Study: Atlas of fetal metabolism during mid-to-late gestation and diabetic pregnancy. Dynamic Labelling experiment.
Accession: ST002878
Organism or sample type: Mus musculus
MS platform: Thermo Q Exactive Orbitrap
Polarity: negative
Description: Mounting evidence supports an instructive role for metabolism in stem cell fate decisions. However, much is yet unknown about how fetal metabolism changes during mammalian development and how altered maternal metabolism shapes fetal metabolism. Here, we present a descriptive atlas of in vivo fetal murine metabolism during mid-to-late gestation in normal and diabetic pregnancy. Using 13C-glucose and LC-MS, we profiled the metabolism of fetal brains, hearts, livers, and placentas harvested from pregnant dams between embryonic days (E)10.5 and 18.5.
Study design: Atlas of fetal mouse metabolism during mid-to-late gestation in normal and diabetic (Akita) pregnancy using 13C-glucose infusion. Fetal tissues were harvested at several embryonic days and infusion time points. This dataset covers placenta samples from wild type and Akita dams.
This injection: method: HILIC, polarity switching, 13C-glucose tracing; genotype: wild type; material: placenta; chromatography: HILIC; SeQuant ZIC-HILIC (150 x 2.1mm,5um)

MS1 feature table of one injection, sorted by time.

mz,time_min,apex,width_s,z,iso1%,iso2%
258.1815,5.56,8.3e4,26,-,-,-
276.9308,5.56,6.4e4,55,-,-,-
286.1877,5.56,5.1e4,22,-,-,-
143.0448,5.56,4.2e4,26,-,-,-
179.0337,5.56,4.0e4,16,-,-,-
148.0616,5.56,3.9e4,16,-,-,-
279.0979,5.56,3.7e4,32,-,-,-
320.8945,5.56,3.3e4,43,-,-,-
470.0073,5.56,3.0e4,43,-,-,-
312.0106,5.56,2.3e4,36,-,-,-
204.9121,5.56,1.9e4,36,-,-,-
380.9043,5.56,1.8e4,39,-,-,-
290.0286,5.56,1.7e4,33,-,-,-
164.0565,5.56,1.6e4,16,-,-,-
272.0178,5.56,1.6e4,36,-,-,-
156.9537,5.56,1.6e4,26,-,-,-
206.9488,5.56,1.2e4,13,-,-,-
189.0029,5.61,1.7e5,39,1,8,-
187.0964,5.61,1.3e5,49,1,10,-
207.0498,5.61,9.7e4,22,-,-,-
215.0461,5.61,6.3e4,49,-,-,-
280.9021,5.61,6.2e4,46,-,-,-
338.1082,5.61,6.0e4,29,-,-,-
194.0672,5.61,5.1e4,22,-,-,-
220.9351,5.61,5.0e4,52,-,-,-
122.9661,5.61,4.2e4,46,-,-,-
194.9387,5.61,3.6e4,58,-,-,-
355.0969,5.61,3.1e4,39,-,-,-
188.9381,5.61,2.9e4,39,-,-,-
322.0957,5.61,2.4e4,29,-,-,-
165.0755,5.61,2.3e4,19,-,-,-
132.9221,5.61,1.8e4,46,-,-,-
174.1123,5.61,1.6e4,23,-,-,-
176.0555,5.61,1.3e4,29,-,-,-
325.1834,5.61,1.1e4,26,-,-,-
232.9236,5.67,9.0e4,55,-,-,-
208.9919,5.67,6.7e4,19,-,-,-
214.1073,5.67,5.4e4,35,-,-,-
377.1409,5.67,4.2e4,49,-,-,-
127.9975,5.67,2.1e4,29,-,-,-
152.0009,5.67,2.1e4,39,-,-,-
207.9956,5.67,1.9e4,13,-,-,-
325.1429,5.67,1.9e4,13,-,-,-
399.0769,5.67,1.6e4,13,-,-,-
392.1668,5.67,1.5e4,16,-,-,-
218.0295,5.67,1.5e4,16,-,-,-
125.0957,5.67,1.4e4,93,-,-,-
304.0655,5.72,1.9e5,19,-,-,-
128.0088,5.72,1.1e5,16,-,-,-
206.0659,5.72,9.7e4,23,-,-,-
302.0540,5.72,7.1e4,19,-,-,-
336.0320,5.72,7.0e4,32,-,-,-
178.0708,5.72,5.7e4,23,-,-,-
265.0729,5.72,4.4e4,16,-,-,-
286.9697,5.72,3.9e4,16,-,-,-
290.0443,5.72,3.9e4,29,-,-,-
344.0575,5.72,3.9e4,16,-,-,-
177.0392,5.72,2.9e4,26,-,-,-
140.9768,5.72,2.7e4,46,-,-,-
358.0139,5.72,2.3e4,19,-,-,-
240.0537,5.72,2.0e4,19,-,-,-
328.9242,5.72,1.9e4,49,-,-,-
355.1236,5.72,1.7e4,23,-,-,-
209.0893,5.72,1.7e4,19,-,-,-
232.0639,5.72,1.5e4,19,-,-,-
277.9305,5.72,1.2e4,46,-,-,-
133.9903,5.72,1.2e4,26,-,-,-
216.0979,5.77,2.1e5,26,1,9,-
433.1926,5.77,1.0e5,42,1,19,-
493.1707,5.77,6.2e4,16,-,-,-
283.0805,5.77,3.4e4,22,-,-,-
464.0336,5.77,3.4e4,13,-,-,-
161.0078,5.77,3.1e4,55,-,-,-
565.1742,5.77,3.1e4,13,-,-,-
114.0588,5.77,2.7e4,19,-,-,-
406.9010,5.77,2.5e4,36,-,-,-
342.1330,5.77,2.5e4,16,-,-,-
282.0963,5.77,2.4e4,16,-,-,-
114.0581,5.77,2.2e4,19,-,-,-
308.0797,5.77,2.1e4,13,-,-,-
376.1172,5.83,8.8e4,26,-,-,-
333.0113,5.83,5.1e4,16,-,-,-
369.1089,5.83,4.2e4,13,-,-,-
211.0826,5.83,3.0e4,29,-,-,-
222.0431,5.83,2.4e4,13,-,-,-
96.9834,5.83,2.0e4,126,-,-,-
429.1498,5.83,1.7e4,26,-,-,-
172.9914,5.83,1.7e4,39,-,-,-
236.0038,5.83,1.6e4,19,-,-,-
272.0881,5.83,1.3e4,29,-,-,-
131.0448,5.88,1.5e5,22,-,-,-
145.0605,5.88,1.3e5,50,-,-,-
354.0307,5.88,1.2e5,13,-,-,-
124.0059,5.88,8.7e4,31,-,-,-
290.0671,5.88,6.1e4,16,-,-,-
311.1145,5.88,5.5e4,13,-,-,-
351.0728,5.88,5.2e4,19,-,-,-
326.0614,5.88,5.1e4,13,-,-,-
227.1026,5.88,4.0e4,98,-,-,-
189.0393,5.88,3.1e4,31,-,-,-
172.0965,5.88,2.8e4,31,-,-,-
216.0869,5.88,2.7e4,48,-,-,-
278.0875,5.88,2.1e4,22,-,-,-
302.1349,5.88,2.0e4,32,-,-,-
306.0756,5.88,1.9e4,97,-,-,-
502.2753,5.93,1.4e5,12,-,-,-
163.0387,5.93,1.1e5,19,-,-,-
443.1881,5.93,1.1e5,16,-,-,-
304.0792,5.93,1.0e5,13,-,-,-
363.1527,5.93,8.9e4,13,-,-,-
246.1087,5.93,8.8e4,25,-,-,-
171.0762,5.93,8.1e4,35,-,-,-
215.1026,5.93,6.9e4,19,-,-,-
354.0818,5.93,5.9e4,16,-,-,-
401.1553,5.93,5.7e4,16,-,-,-
339.1912,5.93,5.6e4,12,-,-,-
119.0488,5.93,5.0e4,16,-,-,-
455.0958,5.93,4.3e4,16,-,-,-
190.0708,5.93,4.3e4,30,-,-,-
171.1125,5.93,4.2e4,19,-,-,-
167.5114,5.93,2.9e4,29,-,-,-
283.0679,5.93,2.8e4,15,-,-,-
265.0297,5.93,2.8e4,18,-,-,-
234.0609,5.93,2.3e4,33,-,-,-
361.1241,5.93,2.0e4,18,-,-,-
256.1183,5.93,1.7e4,19,-,-,-
94.9761,5.93,1.7e4,82,-,-,-
182.9873,5.93,1.5e4,88,-,-,-
784.1479,5.98,1.3e5,19,1,28,-
663.3801,5.98,1.1e5,12,-,-,-
132.0288,5.98,7.7e4,27,-,-,-
391.5700,5.98,6.0e4,16,2,37,-
217.1183,5.98,5.5e4,18,-,-,-
378.1029,5.98,4.3e4,21,-,-,-
162.0394,5.98,2.2e4,31,-,-,-
150.0158,5.98,1.5e4,24,-,-,-
197.0920,5.98,1.1e4,38,-,-,-
245.1133,6.03,1.6e5,48,-,-,-
141.0155,6.03,1.5e5,30,-,-,-
327.1586,6.03,1.2e5,27,1,12,-
181.0469,6.03,1.1e5,24,-,-,-
144.0652,6.03,8.2e4,22,-,-,-
185.0054,6.03,5.8e4,27,-,-,-
256.0585,6.03,5.5e4,30,-,-,-
101.0262,6.03,5.4e4,20,-,-,-
209.0655,6.03,5.0e4,24,-,-,-
137.0569,6.03,3.5e4,21,-,-,-
282.1199,6.03,2.2e4,27,-,-,-
242.1137,6.03,2.2e4,18,-,-,-
159.0761,6.09,2.0e5,18,-,-,-
141.0655,6.09,1.7e5,15,-,-,-
241.0933,6.09,1.1e5,24,-,-,-
135.0435,6.09,9.2e4,68,-,-,-
277.0855,6.09,8.2e4,27,-,-,-
118.0495,6.09,6.1e4,37,-,-,-
97.0258,6.09,5.5e4,36,-,-,-
343.1134,6.09,4.7e4,18,-,-,-
132.0652,6.09,4.7e4,40,-,-,-
312.1113,6.09,4.5e4,24,-,-,-
201.0869,6.09,4.3e4,24,-,-,-
347.0243,6.09,3.8e4,12,-,-,-
183.0262,6.09,3.4e4,23,-,-,-
205.0709,6.09,2.2e4,30,-,-,-
125.8989,6.09,1.9e4,37,-,-,-
241.0110,6.09,1.8e4,18,-,-,-
708.3517,6.09,1.6e4,15,-,-,-
160.0238,6.09,1.4e4,18,-,-,-
705.4118,6.13,1.7e5,21,1,36,-
174.0112,6.13,1.7e5,36,1,16,-
283.0290,6.13,1.3e5,15,-,-,-
703.4326,6.13,9.7e4,20,1,36,-
116.0339,6.13,9.5e4,39,-,-,-
202.0822,6.13,8.9e4,27,-,-,-
582.3588,6.13,8.8e4,18,1,36,-
745.4428,6.13,7.4e4,18,1,37,-
243.0612,6.13,7.3e4,20,-,-,-
866.5154,6.13,6.8e4,18,1,50,-
864.5369,6.13,6.3e4,18,1,39,-
743.4637,6.13,5.0e4,18,1,40,-
349.1606,6.13,4.1e4,12,-,-,-
528.3123,6.13,3.8e4,15,-,-,-
282.0326,6.13,3.1e4,12,-,-,-
175.0234,6.13,3.0e4,15,-,-,-
904.5683,6.13,2.8e4,12,-,-,-
341.1455,6.13,2.7e4,24,-,-,-
199.1078,6.13,2.6e4,15,-,-,-
689.4166,6.13,2.4e4,12,-,-,-
297.1181,6.13,2.3e4,18,-,-,-
173.0156,6.13,1.7e4,12,-,-,-
139.0362,6.13,1.6e4,18,-,-,-
566.2885,6.13,1.5e4,20,-,-,-
125.0958,6.13,1.3e4,14,-,-,-
203.1026,6.18,1.7e5,26,-,-,-
236.0765,6.18,1.5e5,20,-,-,-
124.9866,6.18,1.2e5,39,-,-,-
348.0859,6.18,8.6e4,30,-,-,-
135.0223,6.18,7.9e4,32,-,-,-
344.1009,6.18,7.7e4,11,-,-,-
383.2024,6.18,7.5e4,20,-,-,-
338.0542,6.18,7.3e4,15,-,-,-
421.2545,6.18,5.8e4,20,-,-,-
100.0390,6.18,5.0e4,20,-,-,-
166.0331,6.18,4.7e4,15,-,-,-
254.9324,6.18,4.6e4,11,-,-,-
325.1430,6.18,4.4e4,11,-,-,-
252.9345,6.18,4.4e4,11,-,-,-
367.1038,6.18,4.2e4,15,-,-,-
347.1085,6.18,4.1e4,12,-,-,-
381.2230,6.18,4.1e4,20,-,-,-
244.1181,6.18,4.0e4,27,-,-,-
240.0231,6.18,4.0e4,11,-,-,-
242.0210,6.18,3.9e4,11,-,-,-
211.0383,6.18,3.8e4,36,-,-,-
540.3487,6.18,3.7e4,17,-,-,-
256.0851,6.18,3.6e4,24,-,-,-
270.9451,6.18,3.5e4,20,-,-,-
272.9432,6.18,3.4e4,17,-,-,-
101.0186,6.18,3.2e4,23,-,-,-
386.1421,6.18,2.7e4,21,-,-,-
252.0652,6.18,2.6e4,29,-,-,-
403.5543,6.18,2.3e4,18,-,-,-
102.0307,6.18,2.3e4,17,-,-,-
258.1340,6.18,2.1e4,20,-,-,-
701.4537,6.18,2.0e4,15,-,-,-
206.1023,6.23,1.5e5,23,-,-,-
204.0867,6.23,1.3e5,23,-,-,-
260.1496,6.23,8.9e4,23,-,-,-
131.0812,6.23,6.4e4,20,-,-,-
253.0920,6.23,3.8e4,23,-,-,-
142.0860,6.23,3.2e4,23,-,-,-
342.1184,6.23,3.0e4,15,-,-,-
178.1071,6.23,2.5e4,11,-,-,-
220.1180,6.28,2.1e5,26,1,11,-
128.0703,6.28,1.9e5,26,-,-,-
679.3869,6.28,1.4e5,11,-,-,-
516.3039,6.28,1.0e5,14,-,-,-
677.4085,6.28,6.2e4,8,-,-,-
158.9815,6.28,5.6e4,11,-,-,-
840.4912,6.28,4.6e4,11,-,-,-
201.1233,6.28,3.2e4,14,-,-,-
148.0502,6.28,2.6e4,33,-,-,-
246.1339,6.28,2.2e4,14,-,-,-
168.0805,6.28,2.1e4,42,-,-,-
334.1975,6.28,2.0e4,11,-,-,-
133.0507,6.28,1.4e4,14,-,-,-
136.0500,6.28,1.3e4,20,-,-,-
322.0818,6.32,1.5e5,20,-,-,-
296.1342,6.32,1.0e5,11,-,-,-
197.0210,6.32,5.3e4,11,-,-,-
328.1252,6.32,4.5e4,11,-,-,-
309.0456,6.32,4.2e4,17,-,-,-
124.0138,6.37,2.1e5,15,-,-,-
327.0559,6.37,1.9e5,12,-,-,-
230.0709,6.37,1.8e5,12,-,-,-
357.1787,6.37,1.7e5,14,-,-,-
199.8038,6.37,1.4e5,15,-,-,-
293.0678,6.37,1.3e5,14,-,-,-
309.0626,6.37,1.3e5,14,-,-,-
383.1130,6.37,1.0e5,18,-,-,-
307.0469,6.37,5.2e4,11,-,-,-
191.0548,6.37,5.1e4,23,-,-,-
324.0978,6.42,2.1e5,12,-,-,-
135.0241,6.42,1.5e5,14,-,-,-
232.0679,6.42,1.4e5,12,-,-,-
98.9654,6.42,1.2e5,18,-,-,-
359.0470,6.42,1.2e5,16,-,-,-
272.0535,6.42,1.1e5,18,-,-,-
134.8933,6.42,1.1e5,16,-,-,-
160.8406,6.42,1.0e5,12,-,-,-
196.0910,6.42,9.8e4,12,-,-,-
162.8377,6.42,9.0e4,12,-,-,-
244.1657,6.42,7.9e4,12,-,-,-
192.9874,6.42,7.7e4,18,-,-,-
254.0326,6.42,7.4e4,12,-,-,-
134.8636,6.42,7.0e4,25,-,-,-
353.0522,6.42,6.9e4,12,-,-,-
334.0455,6.42,6.8e4,12,-,-,-
353.0887,6.42,5.8e4,18,-,-,-
268.1046,6.42,5.3e4,16,-,-,-
152.9944,6.42,4.2e4,23,-,-,-
135.0206,6.42,3.8e4,29,-,-,-
136.8617,6.42,3.4e4,18,-,-,-
154.9972,6.42,2.5e4,20,-,-,-
470.2238,6.42,2.4e4,18,-,-,-
122.0315,6.42,2.2e4,49,-,-,-
183.1014,6.42,1.7e4,42,-,-,-
102.0183,6.47,2.0e5,29,-,-,-
97.0029,6.47,1.7e5,17,-,-,-
257.9239,6.47,1.7e5,10,-,-,-
232.0929,6.47,1.6e5,16,-,-,-
161.0554,6.47,1.5e5,13,-,-,-
206.0295,6.47,1.4e5,80,-,-,-
418.1109,6.47,1.3e5,13,-,-,-
259.9199,6.47,1.2e5,10,-,-,-
275.9344,6.47,1.1e5,10,-,-,-
132.8664,6.47,1.1e5,25,-,-,-
142.0496,6.47,1.1e5,18,-,-,-
465.1013,6.47,1.1e5,13,-,-,-
88.0026,6.47,1.0e5,16,-,-,-
307.0663,6.47,9.4e4,13,-,-,-
244.0221,6.47,9.3e4,9,-,-,-
215.0549,6.47,9.3e4,45,-,-,-
334.9905,6.47,8.7e4,13,-,-,-
131.0448,6.47,8.3e4,16,-,-,-
406.9011,6.47,7.7e4,26,-,-,-
166.0428,6.47,7.0e4,24,-,-,-
293.9964,6.47,7.0e4,10,-,-,-
298.0228,6.47,7.0e4,18,-,-,-
251.0027,6.47,6.7e4,13,-,-,-
315.9837,6.47,6.6e4,13,-,-,-
417.1785,6.47,6.0e4,12,-,-,-
130.0132,6.47,6.0e4,13,-,-,-
197.9568,6.47,5.9e4,17,-,-,-
187.0964,6.47,5.9e4,19,-,-,-
90.0264,6.47,5.7e4,19,-,-,-
144.0287,6.47,5.4e4,16,-,-,-
332.1242,6.47,5.0e4,16,-,-,-
201.0757,6.47,4.9e4,32,-,-,-
127.0387,6.47,4.6e4,22,-,-,-
197.0920,6.47,4.6e4,10,-,-,-
72.9917,6.47,4.4e4,47,-,-,-
148.0423,6.47,4.3e4,13,-,-,-
175.0711,6.47,4.0e4,16,-,-,-
358.1248,6.47,3.7e4,33,-,-,-
302.0343,6.47,3.6e4,20,-,-,-
158.0809,6.47,3.4e4,13,-,-,-
136.8903,6.47,3.4e4,16,-,-,-
284.1244,6.47,2.2e4,13,-,-,-
127.0135,6.47,2.2e4,19,-,-,-
141.0543,6.47,2.1e4,34,-,-,-
188.0916,6.47,2.0e4,71,-,-,-
275.0531,6.52,2.0e5,17,-,-,-
336.8975,6.52,9.6e4,17,-,-,-
429.1250,6.52,8.0e4,28,-,-,-
381.0833,6.52,5.9e4,17,-,-,-
277.0501,6.52,5.6e4,13,-,-,-
363.0217,6.52,4.6e4,13,-,-,-
266.1173,6.52,3.3e4,13,-,-,-
185.0444,6.52,2.7e4,22,-,-,-
214.9945,6.59,9.7e4,10,-,-,-
366.0562,6.59,4.2e4,20,-,-,-
264.0152,6.64,1.8e5,13,-,-,-
172.9566,6.64,1.7e5,33,-,-,-
154.9460,6.64,1.4e5,33,-,-,-
320.0912,6.64,7.9e4,23,-,-,-
206.0458,6.64,3.8e4,16,-,-,-
372.9694,6.69,1.2e5,26,-,-,-
191.0662,6.69,1.0e5,26,-,-,-
185.0113,6.69,7.5e4,16,-,-,-
345.0105,6.69,5.9e4,9,-,-,-
421.0270,6.69,5.4e4,20,-,-,-
236.1127,6.69,4.4e4,13,-,-,-
116.9271,6.69,3.9e4,29,-,-,-
194.9048,6.69,3.8e4,23,-,-,-
371.9738,6.69,3.1e4,20,-,-,-
263.0698,6.69,3.0e4,20,-,-,-
127.9975,6.69,2.1e4,26,-,-,-
292.0665,6.74,2.1e5,16,-,-,-
139.0056,6.74,2.0e5,39,-,-,-
519.1846,6.74,1.8e5,16,-,-,-
412.0712,6.74,1.7e5,16,-,-,-
310.0773,6.74,1.6e5,19,-,-,-
490.0482,6.74,1.6e5,16,-,-,-
239.0763,6.74,1.5e5,26,-,-,-
498.1088,6.74,1.4e5,13,-,-,-
572.0780,6.74,1.1e5,16,-,-,-
205.0705,6.74,1.1e5,26,-,-,-
161.0078,6.74,1.0e5,39,-,-,-
158.0421,6.74,8.3e4,19,-,-,-
329.1377,6.74,8.2e4,13,-,-,-
482.1137,6.74,8.0e4,13,-,-,-
300.0012,6.74,7.1e4,13,-,-,-
307.0939,6.74,6.8e4,13,-,-,-
270.0283,6.74,6.4e4,13,-,-,-
211.0825,6.74,6.4e4,23,-,-,-
98.0598,6.74,6.1e4,16,-,-,-
265.1472,6.74,6.1e4,39,-,-,-
490.1334,6.74,5.9e4,13,-,-,-
222.0236,6.74,4.9e4,13,-,-,-
385.1147,6.74,4.5e4,13,-,-,-
383.0456,6.74,4.2e4,29,-,-,-
313.0031,6.74,3.9e4,36,-,-,-
343.0497,6.74,3.4e4,26,-,-,-
126.0546,6.74,3.2e4,38,-,-,-
94.9916,6.74,3.1e4,191,-,-,-
77.9682,6.74,2.9e4,184,-,-,-
277.1834,6.74,2.7e4,20,-,-,-
144.0050,6.74,2.7e4,30,-,-,-
100.0026,6.74,2.6e4,38,-,-,-
298.0278,6.80,1.8e5,13,-,-,-
220.0817,6.80,1.6e5,16,-,-,-
210.0373,6.80,1.5e5,16,-,-,-
413.0732,6.80,1.5e5,13,-,-,-
216.0503,6.80,1.5e5,29,-,-,-
72.0077,6.80,1.5e5,16,-,-,-
189.0868,6.80,1.4e5,19,-,-,-
376.0045,6.80,1.2e5,13,-,-,-
395.0113,6.80,1.1e5,13,-,-,-
442.1231,6.80,1.1e5,16,-,-,-
518.1342,6.80,1.1e5,13,-,-,-
